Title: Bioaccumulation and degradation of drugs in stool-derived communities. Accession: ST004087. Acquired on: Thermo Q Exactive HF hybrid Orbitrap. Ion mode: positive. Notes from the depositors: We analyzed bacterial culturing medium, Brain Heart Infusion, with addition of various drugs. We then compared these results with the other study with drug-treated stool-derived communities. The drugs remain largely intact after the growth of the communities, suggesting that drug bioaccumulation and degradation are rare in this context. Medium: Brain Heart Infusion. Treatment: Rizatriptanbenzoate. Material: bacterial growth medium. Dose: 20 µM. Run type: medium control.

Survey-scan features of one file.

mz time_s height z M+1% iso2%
413.0886 152 3.7e5 - - -
312.0409 152 3.3e5 - - -
233.0874 152 4.7e6 1 9 -
301.0749 152 2.8e6 - - -
377.9763 152 2.3e6 - - -
180.0744 152 1.6e6 - - -
497.2044 152 1.6e6 - - -
369.0625 152 1.4e6 - - -
216.0221 152 1.2e6 - - -
376.1869 152 1.0e6 - - -
513.9515 152 1.0e6 - - -
521.1599 152 9.7e5 - - -
399.2353 152 9.7e5 - - -
277.1136 152 9.6e5 - - -
437.0497 152 8.0e5 - - -
313.0749 152 7.6e5 - - -
363.9970 152 7.4e5 - - -
340.1848 152 7.0e5 - - -
345.1012 152 6.9e5 - - -
381.0622 152 5.7e5 - - -
519.1860 152 5.6e5 - - -
331.0856 152 5.3e5 - - -
338.1189 152 4.9e5 - - -
589.1472 152 4.8e5 - - -
541.1681 152 4.1e5 - - -
265.0595 152 3.8e5 - - -
148.0346 153 2.8e6 - - -
228.0220 153 2.4e6 - - -
296.0095 153 2.0e6 - - -
499.1779 153 1.7e6 - - -
445.9638 153 1.6e6 - - -
279.1341 153 1.5e6 - - -
330.1401 153 6.6e5 - - -
581.9381 153 6.5e5 - - -
263.0981 153 6.0e5 - - -
351.9972 153 4.1e5 - - -
300.1202 153 3.3e5 - - -
318.2024 153 8.9e5 - - -
379.0467 153 7.0e5 - - -
275.0618 153 5.4e5 - - -
299.0592 153 5.4e5 - - -
424.2170 153 3.7e5 - - -
513.2328 153 3.6e5 - - -
475.2227 154 3.0e6 1 19 -
311.0592 154 1.6e6 - - -
360.2133 154 1.2e6 - - -
316.1870 154 1.2e6 - - -
186.0874 154 9.7e5 - - -
393.0259 154 9.5e5 - - -
491.2506 154 9.3e5 - - -
380.1432 154 9.1e5 - - -
274.1762 154 8.8e5 - - -
372.1769 154 8.2e5 - - -
249.0848 154 8.1e5 - - -
523.2010 154 8.0e5 - - -
382.1955 154 7.7e5 - - -
271.0403 154 7.0e5 - - -
536.2696 154 6.6e5 - - -
398.1277 154 6.5e5 - - -
461.0135 154 6.3e5 - - -
552.2159 154 6.3e5 - - -
318.1486 154 5.6e5 - - -
374.2289 154 5.3e5 - - -
555.2452 154 5.2e5 - - -
80.0500 154 5.1e5 - - -
252.0957 154 4.5e5 - - -
384.1125 154 4.5e5 - - -
290.1091 154 4.2e5 - - -
394.1589 154 4.1e5 - - -
528.3028 154 3.9e5 - - -
373.1593 154 3.8e5 - - -
266.0751 154 3.7e5 - - -
184.0946 154 3.8e6 - - -
69.0340 154 3.8e6 - - -
325.0386 154 2.7e6 - - -
221.0956 154 2.6e6 - - -
100.0761 154 2.5e6 - - -
247.0803 154 2.4e6 - - -
303.0566 154 2.2e6 1 13 -
530.2338 154 2.1e6 1 25 -
227.1028 154 2.0e6 - - -
167.0816 154 1.8e6 - - -
501.2197 154 1.5e6 1 30 -
626.2800 154 1.5e6 1 33 -
358.1612 154 1.5e6 - - -
255.1318 154 1.5e6 - - -
117.0680 154 1.4e6 - - -
84.0812 154 1.4e6 - - -
272.1607 154 1.4e6 - - -
514.2875 154 1.3e6 - - -
571.2731 154 1.2e6 - - -
231.0978 154 1.0e6 - - -
225.0348 154 9.7e5 - - -
68.0500 154 9.3e5 - - -
445.1929 154 8.8e5 1 35 -
126.0221 154 8.3e5 - - -
402.2349 154 7.7e5 - - -
105.0679 154 7.5e5 - - -
143.1181 154 7.3e5 - - -
358.1977 154 6.9e5 - - -
593.2542 154 6.8e5 - - -
296.1585 154 6.6e5 - - -
328.1506 154 6.3e5 - - -
418.1459 154 6.2e5 - - -
467.1752 154 5.9e5 - - -
244.0930 154 5.9e5 - - -
264.1081 154 5.6e5 - - -
197.0535 154 5.4e5 - - -
429.1986 154 5.0e5 - - -
215.0404 154 4.9e5 - - -
356.1799 154 4.3e5 - - -
439.2176 154 3.8e5 - - -
288.1069 154 4.7e6 - - -
354.0775 154 2.8e6 - - -
205.0685 154 2.4e6 - - -
101.0601 154 2.2e6 - - -
316.1369 154 2.0e6 - - -
199.1078 154 2.0e6 - - -
433.2425 154 2.0e6 1 28 -
628.3303 154 1.1e6 - - -
138.0527 154 1.0e6 - - -
431.1886 154 7.4e5 - - -
243.0776 154 7.2e5 - - -
518.2464 154 6.6e5 - - -
326.1694 154 6.5e5 - - -
393.2115 154 5.8e5 - - -
338.1695 154 5.7e5 - - -
348.1594 154 4.9e5 - - -
115.7210 154 4.9e5 - - -
116.4220 154 4.7e5 - - -
324.0595 154 4.6e5 - - -
163.1098 154 4.2e5 - - -
597.2886 154 3.9e5 - - -
225.0984 155 4.7e6 1 10 -
312.1532 155 3.0e6 - - -
229.1185 155 2.4e6 - - -
371.2292 155 2.2e6 1 18 -
327.1165 155 1.8e6 - - -
274.0913 155 1.6e6 - - -
365.1800 155 1.4e6 - - -
277.0900 155 1.4e6 - - -
209.0923 155 9.5e5 - - -
379.1957 155 9.3e5 - - -
245.1499 155 8.7e5 - - -
153.0660 155 7.5e5 - - -
499.2203 155 7.1e5 - - -
405.2129 155 6.8e5 - - -
173.0922 155 6.0e5 - - -
212.0919 155 4.4e5 - - -
79.0217 155 4.2e6 - - -
354.1645 155 2.1e6 - - -
605.3012 155 2.1e6 1 22 73
557.8191 155 1.8e6 2 70 -
243.1341 155 1.6e6 - - -
378.1277 155 1.4e6 - - -
359.2293 155 1.4e6 - - -
236.9984 155 1.4e6 - - -
342.1642 155 1.2e6 - - -
381.2113 155 1.2e6 - - -
368.1800 155 1.1e6 - - -
326.1823 155 1.1e6 - - -
553.3347 155 1.0e6 1 40 -
510.2332 155 9.8e5 - - -
450.2327 155 9.4e5 - - -
281.1134 155 9.1e5 - - -
477.2380 155 9.1e5 - - -
421.2561 155 9.1e5 - - -
452.2488 155 8.8e5 - - -
275.1005 155 8.5e5 - - -
353.1803 155 6.4e5 - - -
369.1387 155 5.9e5 - - -
742.3989 155 5.9e5 - - -
324.1555 155 5.5e5 - - -
280.1294 155 5.2e5 - - -
180.0867 155 4.6e5 - - -
224.0919 155 4.4e5 - - -
89.0601 155 4.2e5 - - -
395.1906 155 4.0e5 - - -
389.2399 155 3.7e5 - - -
356.1454 156 4.5e6 1 19 -
488.2512 156 4.1e6 1 28 -
706.3748 156 4.1e6 1 36 -
346.1977 156 3.4e6 1 19 -
295.1291 156 3.3e6 - - -
329.1821 156 3.0e6 - - -
281.0746 156 2.0e6 - - -
690.3440 156 2.0e6 1 40 -
148.0969 156 1.9e6 - - -
310.1763 156 1.7e6 - - -
276.1444 156 1.7e6 - - -
325.1487 156 1.5e6 - - -
330.1299 156 1.3e6 - - -
472.2048 156 1.2e6 - - -
430.2668 156 1.1e6 - - -
291.1552 156 1.0e6 - - -
334.1974 156 9.7e5 - - -
198.0974 156 9.6e5 - - -
561.2843 156 8.0e5 - - -
111.5896 156 7.9e5 - - -
479.2983 156 7.5e5 - - -
347.1561 156 7.2e5 - - -
422.2138 156 6.8e5 - - -
329.2185 156 6.2e5 - - -
463.2166 156 6.1e5 - - -
377.1927 156 6.1e5 - - -
417.2346 156 5.6e5 - - -
229.1296 156 5.5e5 - - -
160.0969 156 4.8e5 - - -
677.3987 156 4.5e5 - - -
380.1814 156 4.2e5 - - -
242.1500 156 4.2e5 - - -
304.1699 156 4.0e5 - - -
173.1286 156 4.0e5 - - -
305.1345 156 3.9e5 - - -
189.0871 156 3.3e5 - - -
334.1412 156 3.3e5 - - -
134.0813 156 3.8e6 - - -
207.0800 156 3.2e6 - - -
251.1063 156 2.5e6 - - -
345.2134 156 1.9e6 1 13 -
330.1662 156 1.7e6 - - -
102.0553 156 1.2e6 - - -
395.2032 156 1.0e6 - - -
174.0875 156 7.6e5 - - -
293.1134 156 7.1e5 - - -
321.1855 156 6.7e5 - - -
365.1924 156 6.5e5 - - -
401.2395 156 5.9e5 - - -
88.0761 156 3.9e5 - - -
322.1431 156 3.5e5 - - -
351.1765 156 2.6e6 1 13 -
190.1075 156 2.1e6 - - -
728.3057 156 2.0e6 1 37 -
776.3465 156 9.7e5 1 59 -
470.3341 156 6.5e5 - - -
333.1560 156 6.5e5 - - -
447.2599 156 6.4e5 - - -
519.2302 156 6.3e5 - - -
429.2346 156 5.7e5 - - -
527.3188 156 5.3e5 - - -
227.1392 156 4.7e5 - - -
378.1693 156 4.6e5 - - -
557.3300 156 3.8e5 - - -
284.1607 156 3.7e5 - - -
129.1024 157 3.4e6 - - -
454.2664 157 2.7e6 1 23 -
603.3139 157 2.6e6 1 36 -
304.1868 157 2.3e6 - - -
197.0895 157 2.1e6 - - -
391.1975 157 1.7e6 - - -
664.3281 157 1.3e6 - - -
148.0428 157 1.3e6 - - -
471.1892 157 1.0e6 - - -
337.1609 157 9.7e5 - - -
157.0973 157 9.7e5 - - -
368.2297 157 8.3e5 - - -
776.4261 157 7.0e5 2 71 -
349.2083 157 5.5e5 - - -
210.0762 157 5.3e5 - - -
405.1804 157 5.2e5 - - -
375.2241 157 4.6e5 - - -
419.2443 157 4.5e5 - - -
417.1919 157 3.7e5 - - -
139.0979 157 3.5e5 - - -
431.2503 157 3.4e5 - - -
399.2240 157 3.4e5 - - -
245.0770 157 4.6e6 - - -
127.0504 157 2.9e6 - - -
387.2716 157 2.6e6 1 21 -
312.1112 157 2.4e6 1 11 -
578.2494 157 2.4e6 1 32 -
401.2874 157 2.2e6 - - -
385.2197 157 2.2e6 - - -
302.1712 157 1.9e6 - - -
373.2084 157 1.3e6 - - -
594.3244 157 9.6e5 - - -
391.1828 157 9.3e5 - - -
413.2395 157 8.4e5 - - -
447.2447 157 8.3e5 - - -
505.2147 157 7.0e5 - - -
568.2729 157 6.6e5 - - -
298.1378 157 6.5e5 - - -
288.1191 157 6.5e5 - - -
471.2204 157 6.0e5 - - -
513.3035 157 5.5e5 - - -
188.1049 157 5.4e5 - - -
240.1343 157 5.0e5 - - -
446.2613 157 4.7e5 - - -
176.1045 157 3.8e5 - - -
169.0973 158 4.5e6 1 10 -
217.0821 158 3.7e6 1 8 -
283.1275 158 3.3e6 1 13 -
247.1405 158 2.6e6 - - -
258.1450 158 2.1e6 - - -
407.2290 158 1.7e6 1 26 -
336.1590 158 1.4e6 - - -
213.1235 158 1.3e6 - - -
763.9140 158 1.2e6 2 101 -
285.1447 158 1.2e6 - - -
355.1980 158 1.2e6 - - -
152.0707 158 1.1e6 - - -
632.3226 158 9.7e5 - - -
477.2192 158 9.5e5 - - -
521.2822 158 9.0e5 - - -
112.0998 158 8.7e5 - - -
65.2854 158 8.6e5 - - -
366.1777 158 7.3e5 - - -
409.1825 158 7.3e5 - - -
520.2979 158 6.9e5 - - -
310.1399 158 6.0e5 - - -
65.2865 158 6.0e5 - - -
314.1348 158 5.7e5 - - -
253.1125 158 4.8e5 - - -
821.3856 158 4.4e5 - - -
148.0605 158 4.2e5 - - -
272.1243 158 3.7e5 - - -
663.3835 158 3.7e5 - - -
320.1818 158 4.6e6 - - -
303.1454 158 4.6e6 - - -
856.4418 158 4.5e6 1 39 -
761.4363 158 1.5e6 2 64 -
506.2986 158 1.2e6 1 29 -
878.4235 158 8.5e5 - - -
408.1981 158 8.5e5 - - -
256.1294 158 7.1e5 - - -
329.1459 158 5.6e5 - - -
331.1613 158 5.0e5 - - -
376.1539 158 4.6e5 - - -
501.2928 158 4.6e5 - - -
498.2926 158 3.6e5 - - -
289.1872 158 3.6e5 - - -
464.2715 158 3.3e5 - - -
279.1375 158 4.3e6 - - -
277.0854 158 3.7e6 1 12 -
578.2855 158 2.5e6 1 37 -
280.0907 158 1.3e6 - - -
239.1504 158 1.1e6 - - -
265.1219 158 7.2e5 - - -
600.2673 158 5.8e5 - - -
626.8690 158 5.6e5 2 50 -
280.1297 158 5.4e5 - - -
534.2591 158 5.2e5 - - -
228.0980 158 5.0e5 - - -
556.3097 158 5.0e5 - - -
145.0972 158 4.7e5 - - -
342.1554 158 4.6e5 - - -
171.1129 158 4.4e5 - - -
351.1654 158 3.8e5 - - -
366.2139 159 3.3e6 - - -
337.6793 159 3.0e6 2 31 -
504.2466 159 1.6e6 1 35 -
310.1675 159 1.2e6 2 36 -
259.1290 159 8.8e5 - - -
171.0766 159 8.7e5 - - -
341.1824 159 8.3e5 - - -
393.2497 159 6.8e5 - - -
535.2514 159 6.6e5 - - -
340.1986 159 6.4e5 - - -
241.0821 159 6.0e5 - - -
484.3248 159 5.7e5 - - -
848.9299 159 5.6e5 - - -
517.2624 159 4.3e5 - - -
687.4038 159 3.9e5 - - -
525.3039 159 3.6e5 - - -
288.1668 159 3.3e5 - - -
237.0905 159 4.5e6 - - -
347.1564 159 1.8e6 - - -
282.1426 159 1.7e6 - - -
84.0812 159 1.5e6 - - -
194.1653 159 1.3e6 - - -
104.5818 159 9.9e5 - - -
447.2279 159 9.4e5 - - -
74.9269 159 8.4e5 - - -
201.1235 159 8.1e5 - - -
433.1935 159 7.8e5 - - -
403.2189 159 6.8e5 - - -
519.3148 159 6.6e5 - - -
466.2068 159 5.9e5 - - -
65.0394 159 5.8e5 - - -
114.1028 159 5.3e5 - - -
402.2909 159 5.2e5 - - -
435.2719 159 5.2e5 - - -
385.0737 159 4.5e5 - - -
74.9282 159 4.5e5 - - -
65.0405 159 4.4e5 - - -
272.1720 159 4.3e5 - - -
557.2758 159 3.8e5 - - -
168.5851 159 3.6e5 - - -
276.1556 160 4.5e6 1 14 -
239.1028 160 4.5e6 1 11 -
112.0760 160 2.6e6 - - -
158.0813 160 2.0e6 - - -
436.2168 160 1.9e6 - - -
528.2662 160 1.6e6 1 29 -
559.3211 160 1.5e6 - - -
350.1381 160 1.4e6 - - -
391.2295 160 1.3e6 - - -
198.0736 160 1.3e6 - - -
216.0980 160 9.9e5 - - -
400.1986 160 6.8e5 - - -
